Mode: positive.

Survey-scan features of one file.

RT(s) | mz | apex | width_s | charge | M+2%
897 | 620.617 | 1.1e1 | 3 | - | -
898 | 311.262 | 3.0e1 | 5 | - | -
898 | 314.277 | 1.9e1 | 4 | - | -
898 | 245.230 | 9.1e0 | 5 | - | -
898 | 355.345 | 3.1e1 | 4 | - | -
898 | 102.132 | 1.8e1 | 4 | - | -
898 | 256.913 | 1.5e1 | 4 | - | -
898 | 579.548 | 6.1e0 | 8 | - | -
899 | 453.782 | 2.3e1 | 5 | - | -
899 | 510.496 | 1.9e1 | 4 | - | -
899 | 467.273 | 2.2e1 | 3 | - | -
899 | 622.629 | 1.2e1 | 4 | - | -
899 | 281.243 | 9.1e0 | 4 | - | -
900 | 664.668 | 1.4e1 | 3 | - | -
901 | 524.520 | 1.9e1 | 7 | - | -
901 | 498.495 | 1.6e1 | 4 | - | -
901 | 508.491 | 2.2e1 | 3 | - | -
901 | 562.531 | 1.6e1 | 5 | - | -
902 | 244.885 | 2.2e1 | 3 | - | -
902 | 494.818 | 2.1e1 | 6 | - | -
902 | 113.966 | 1.9e1 | 9 | - | -
902 | 100.963 | 1.8e1 | 4 | - | -
902 | 160.975 | 1.1e1 | 5 | - | -
902 | 101.073 | 4.7e1 | 12 | - | -
902 | 145.956 | 3.9e1 | 5 | - | -
902 | 566.569 | 1.6e1 | 3 | - | -
902 | 540.545 | 1.6e1 | 5 | - | -
903 | 125.974 | 1.3e1 | 4 | - | -
903 | 137.962 | 7.4e0 | 5 | - | -
903 | 258.911 | 1.4e1 | 6 | - | -
904 | 568.585 | 1.5e1 | 4 | - | -
904 | 102.509 | 1.2e1 | 7 | - | -
904 | 567.578 | 1.2e1 | 7 | - | -
904 | 586.565 | 1.2e1 | 5 | - | -
904 | 111.327 | 6.1e0 | 3 | - | -
904 | 145.959 | 4.2e1 | 9 | - | -
904 | 244.888 | 2.7e1 | 4 | - | -
904 | 113.518 | 1.8e1 | 4 | - | -
904 | 188.986 | 1.1e1 | 6 | - | -
904 | 301.154 | 5.1e0 | 4 | - | -
905 | 485.290 | 2.1e1 | 6 | - | -
905 | 604.576 | 1.8e1 | 13 | - | -
905 | 165.993 | 4.0e1 | 12 | - | -
905 | 604.590 | 1.5e1 | 4 | - | -
905 | 535.501 | 1.3e1 | 6 | - | -
905 | 649.647 | 1.2e1 | 3 | - | -
905 | 591.578 | 1.1e1 | 4 | - | -
905 | 124.964 | 1.1e1 | 8 | - | -
905 | 452.406 | 1.1e1 | 5 | - | -
906 | 138.980 | 3.6e1 | 19 | - | -
906 | 156.992 | 2.6e1 | 8 | - | -
906 | 566.580 | 1.3e1 | 3 | - | -
906 | 101.967 | 1.3e1 | 5 | - | -
906 | 112.088 | 1.1e1 | 3 | - | -
906 | 621.606 | 1.0e1 | 3 | - | -
906 | 626.236 | 7.3e0 | 4 | - | -
906 | 578.564 | 2.1e1 | 6 | - | -
906 | 508.284 | 1.9e1 | 4 | - | -
906 | 146.984 | 1.9e1 | 9 | - | -
906 | 111.281 | 8.1e0 | 4 | - | -
907 | 167.989 | 2.0e1 | 13 | - | -
907 | 467.287 | 1.8e1 | 4 | - | -
907 | 638.680 | 1.1e1 | 2 | - | -
907 | 109.520 | 1.1e1 | 5 | - | -
907 | 100.958 | 2.3e1 | 4 | - | -
907 | 594.587 | 1.8e1 | 6 | - | -
907 | 518.488 | 9.1e0 | 4 | - | -
908 | 187.988 | 1.4e1 | 4 | - | -
908 | 112.119 | 1.3e1 | 4 | - | -
908 | 311.267 | 1.2e1 | 4 | - | -
908 | 516.447 | 7.1e0 | 6 | - | -
908 | 558.494 | 7.1e0 | 5 | - | -
908 | 165.996 | 4.1e1 | 7 | - | -
908 | 536.529 | 2.8e1 | 8 | - | -
908 | 494.814 | 2.6e1 | 4 | - | -
908 | 117.965 | 2.3e1 | 8 | - | -
908 | 548.527 | 2.2e1 | 4 | - | -
908 | 539.210 | 2.0e1 | 6 | - | -
908 | 158.965 | 1.7e1 | 4 | - | -
908 | 246.884 | 1.2e1 | 7 | - | -
908 | 128.956 | 9.1e0 | 5 | - | -
908 | 575.510 | 7.1e0 | 5 | - | -
909 | 630.604 | 1.2e1 | 3 | - | -
909 | 341.904 | 1.1e1 | 2 | - | -
909 | 623.624 | 8.7e0 | 3 | - | -
909 | 142.991 | 3.4e1 | 12 | - | -
909 | 505.252 | 2.4e1 | 6 | - | -
909 | 447.264 | 2.2e1 | 5 | - | -
909 | 508.272 | 2.1e1 | 5 | - | -
909 | 552.564 | 2.0e1 | 4 | - | -
909 | 607.591 | 1.1e1 | 4 | - | -
909 | 627.570 | 6.1e0 | 4 | - | -
910 | 286.910 | 2.9e1 | 12 | - | -
910 | 608.616 | 1.9e1 | 7 | - | -
910 | 641.150 | 1.1e1 | 3 | - | -
910 | 564.546 | 2.1e1 | 5 | - | -
910 | 496.496 | 2.0e1 | 7 | - | -
910 | 285.908 | 1.3e1 | 4 | - | -
910 | 273.177 | 1.3e1 | 4 | - | -
910 | 927.233 | 1.1e1 | 7 | - | -
910 | 597.642 | 8.1e0 | 5 | - | -
910 | 657.616 | 6.1e0 | 5 | - | -
911 | 101.509 | 4.2e1 | 34 | - | -
911 | 117.962 | 2.8e1 | 8 | - | -
911 | 562.533 | 2.2e1 | 5 | - | -
911 | 512.510 | 1.6e1 | 7 | - | -
911 | 674.657 | 1.4e1 | 5 | - | -
911 | 207.016 | 1.3e1 | 5 | - | -
911 | 646.585 | 7.1e0 | 5 | - | -
911 | 113.969 | 2.6e1 | 13 | - | -
911 | 314.278 | 1.9e1 | 4 | - | -
911 | 524.517 | 1.8e1 | 4 | - | -
911 | 644.622 | 1.7e1 | 6 | - | -
911 | 111.278 | 1.1e1 | 6 | - | -
912 | 522.510 | 2.2e1 | 2 | - | -
912 | 100.962 | 1.8e1 | 6 | - | -
912 | 567.566 | 9.1e0 | 4 | - | -
912 | 102.085 | 9.1e0 | 7 | - | -
912 | 100.108 | 5.6e0 | 5 | - | -
912 | 145.956 | 4.5e1 | 6 | - | -
912 | 102.510 | 1.3e1 | 13 | - | -
912 | 645.612 | 6.1e0 | 5 | - | -
913 | 682.643 | 1.1e1 | 4 | - | -
913 | 245.882 | 3.8e1 | 5 | - | -
913 | 590.562 | 2.9e1 | 6 | - | -
913 | 256.915 | 2.7e1 | 6 | - | -
913 | 536.516 | 2.6e1 | 5 | - | -
913 | 492.455 | 1.3e1 | 6 | - | -
913 | 527.523 | 8.1e0 | 5 | - | -
913 | 583.611 | 7.1e0 | 6 | - | -
914 | 453.794 | 3.6e1 | 10 | - | -
914 | 592.575 | 2.3e1 | 5 | - | -
914 | 524.528 | 2.3e1 | 5 | - | -
914 | 112.966 | 1.2e1 | 5 | - | -
914 | 572.523 | 1.1e1 | 4 | - | -
914 | 510.510 | 2.6e1 | 3 | - | -
914 | 313.912 | 2.2e1 | 8 | - | -
914 | 546.498 | 2.1e1 | 7 | - | -
914 | 532.494 | 1.7e1 | 4 | - | -
914 | 563.535 | 1.6e1 | 9 | - | -
915 | 552.551 | 3.2e1 | 4 | - | -
915 | 286.914 | 2.9e1 | 5 | - | -
915 | 548.516 | 2.6e1 | 8 | - | -
915 | 156.988 | 1.6e1 | 5 | - | -
915 | 485.290 | 1.5e1 | 9 | - | -
915 | 185.987 | 1.3e1 | 7 | - | -
915 | 308.302 | 2.5e1 | 6 | - | -
915 | 607.602 | 1.0e1 | 3 | - | -
915 | 629.540 | 8.4e0 | 4 | - | -
916 | 167.988 | 2.4e1 | 6 | - | -
916 | 560.524 | 1.9e1 | 5 | - | -
916 | 158.962 | 1.8e1 | 3 | - | -
916 | 492.466 | 1.3e1 | 5 | - | -
916 | 165.990 | 3.6e1 | 4 | - | -
916 | 508.274 | 1.7e1 | 4 | - | -
916 | 610.637 | 1.6e1 | 5 | - | -
916 | 451.785 | 9.1e0 | 5 | - | -
916 | 287.910 | 9.1e0 | 8 | - | -
916 | 170.099 | 9.1e0 | 6 | - | -
917 | 114.017 | 3.0e1 | 28 | - | -
917 | 574.525 | 2.4e1 | 3 | - | -
917 | 302.912 | 1.6e1 | 7 | - | -
917 | 559.137 | 4.2e1 | 4 | - | -
917 | 636.665 | 1.8e1 | 4 | - | -
917 | 676.682 | 1.8e1 | 5 | - | -
917 | 354.935 | 1.4e1 | 6 | - | -
917 | 112.123 | 1.3e1 | 4 | - | -
918 | 541.215 | 2.8e1 | 12 | - | -
918 | 590.574 | 1.9e1 | 4 | - | -
918 | 608.613 | 1.9e1 | 4 | - | -
918 | 506.467 | 1.5e1 | 4 | - | -
918 | 571.504 | 1.4e1 | 5 | - | -
918 | 113.519 | 1.4e1 | 8 | - | -
918 | 554.441 | 1.4e1 | 4 | - | -
918 | 124.962 | 1.0e1 | 5 | - | -
918 | 647.621 | 1.0e1 | 5 | - | -
918 | 601.562 | 9.1e0 | 3 | - | -
918 | 188.976 | 9.1e0 | 7 | - | -
918 | 111.282 | 8.0e0 | 6 | - | -
919 | 110.020 | 3.0e1 | 13 | - | -
919 | 522.501 | 2.9e1 | 7 | - | -
919 | 270.281 | 2.5e1 | 4 | - | -
919 | 520.490 | 1.7e1 | 7 | - | -
919 | 392.365 | 1.2e1 | 5 | - | -
919 | 680.706 | 7.1e0 | 2 | - | -
919 | 117.963 | 2.4e1 | 4 | - | -
919 | 241.889 | 2.0e1 | 6 | - | -
919 | 537.523 | 2.0e1 | 7 | - | -
919 | 927.258 | 1.7e1 | 4 | - | -
919 | 172.989 | 1.3e1 | 5 | - | -
919 | 565.538 | 1.2e1 | 3 | - | -
919 | 545.467 | 9.8e0 | 5 | - | -
920 | 662.661 | 2.2e1 | 4 | - | -
920 | 145.958 | 3.9e1 | 12 | - | -
920 | 554.561 | 2.1e1 | 6 | - | -
920 | 102.133 | 1.8e1 | 7 | - | -
920 | 526.526 | 1.6e1 | 5 | - | -
920 | 528.556 | 1.0e1 | 4 | - | -
921 | 142.997 | 3.5e1 | 4 | - | -
921 | 101.011 | 3.3e1 | 27 | - | -
